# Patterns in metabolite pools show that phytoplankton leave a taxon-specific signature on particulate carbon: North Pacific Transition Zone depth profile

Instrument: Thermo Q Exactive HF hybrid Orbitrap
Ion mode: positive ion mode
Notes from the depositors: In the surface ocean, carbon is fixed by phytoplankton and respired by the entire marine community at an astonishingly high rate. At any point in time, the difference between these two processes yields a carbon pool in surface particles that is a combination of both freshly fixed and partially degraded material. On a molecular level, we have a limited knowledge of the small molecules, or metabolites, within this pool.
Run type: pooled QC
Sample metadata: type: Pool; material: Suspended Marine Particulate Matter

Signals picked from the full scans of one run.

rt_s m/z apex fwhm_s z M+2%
186 106.053 3.3e4 33 - -
188 102.075 4.7e4 141 - -
191 172.097 4.2e4 71 - -
191 111.075 3.6e4 11 - -
193 279.019 4.1e4 48 - -
193 242.284 3.3e4 10 - -
193 166.117 3.6e4 26 - -
194 221.897 9.4e4 48 - -
194 124.042 8.4e4 17 - -
194 326.925 3.8e4 53 - -
194 240.123 3.7e4 26 - -
195 145.979 7.6e4 190 - -
195 446.865 6.0e4 47 - -
195 244.133 3.4e4 12 - -
195 281.888 3.2e4 26 - -
196 365.207 2.0e5 281 - -
196 165.008 1.7e5 179 - -
196 414.989 1.2e5 56 - -
196 384.221 1.1e5 207 - -
196 353.207 1.1e5 247 - -
196 458.883 8.6e4 16 - -
196 312.909 7.4e4 66 - -
196 187.004 6.7e4 47 - -
196 234.912 5.1e4 37 - -
196 133.105 5.1e4 169 - -
196 415.777 4.9e4 15 - -
196 158.081 4.3e4 137 - -
196 126.086 3.8e4 36 - -
196 298.274 3.6e4 7 - -
196 238.119 3.6e4 10 - -
196 153.091 3.3e4 18 - -
196 155.107 3.3e4 20 - -
196 299.161 3.2e4 17 - -
197 103.956 1.7e5 190 - -
197 192.888 1.5e5 47 - -
197 194.886 1.2e5 54 - -
197 128.071 8.6e4 16 - -
197 167.007 8.5e4 60 - -
197 373.962 7.1e4 58 - -
197 413.778 6.9e4 8 - -
197 416.987 5.8e4 66 - -
197 315.043 5.4e4 53 - -
197 283.819 5.1e4 4 - -
197 328.842 4.8e4 15 - -
197 182.129 4.5e4 14 - -
197 279.159 4.3e4 171 - -
197 189.002 4.1e4 12 - -
197 411.780 4.1e4 7 - -
197 331.201 4.0e4 166 - -
197 147.977 4.0e4 14 - -
197 277.935 3.8e4 16 - -
197 275.937 3.7e4 19 - -
197 111.075 3.5e4 6 - -
197 551.210 3.4e4 24 - -
198 456.885 8.9e4 48 - -
198 150.078 4.5e4 21 - -
198 236.910 4.1e4 49 - -
198 255.939 3.4e4 7 - -
199 150.113 2.5e5 13 - -
199 153.102 8.5e4 95 - -
199 353.353 4.4e4 99 - -
199 400.973 4.4e4 67 - -
199 227.501 4.0e4 19 - -
199 165.077 3.5e4 11 - -
199 302.207 3.5e4 11 - -
200 406.222 5.0e4 83 - -
200 145.097 4.1e4 38 - -
200 165.071 4.0e4 10 - -
200 867.340 3.2e4 10 - -
201 100.051 3.1e4 44 - -
202 105.954 8.2e4 192 - -
202 152.057 6.9e4 20 - -
202 129.139 4.6e4 73 - -
202 246.037 4.5e4 25 - -
203 158.097 3.9e4 11 - -
204 434.669 3.0e4 6 - -
204 370.234 9.1e4 272 - -
204 233.150 7.1e4 44 - -
204 225.087 3.8e4 16 - -
204 323.175 3.3e4 22 - -
205 133.076 3.1e4 9 - -
206 226.180 4.4e4 166 - -
208 113.084 3.1e4 17 - -
209 188.118 3.2e4 14 - -
210 243.134 3.8e4 50 - -
210 115.095 3.1e4 44 - -
211 173.129 3.6e4 11 - -
211 193.002 3.3e4 13 - -
211 165.077 3.1e4 6 - -
211 210.124 3.1e4 26 - -
212 463.197 4.9e4 20 - -
212 366.210 4.4e4 182 - -
212 164.093 4.0e4 139 - -
212 209.103 3.2e4 10 - -
213 97.065 3.8e4 75 - -
214 240.171 4.7e4 165 - -
214 90.055 3.2e4 25 - -
214 188.128 7.0e4 23 - -
214 242.158 3.9e4 38 - -
214 214.127 3.3e4 81 - -
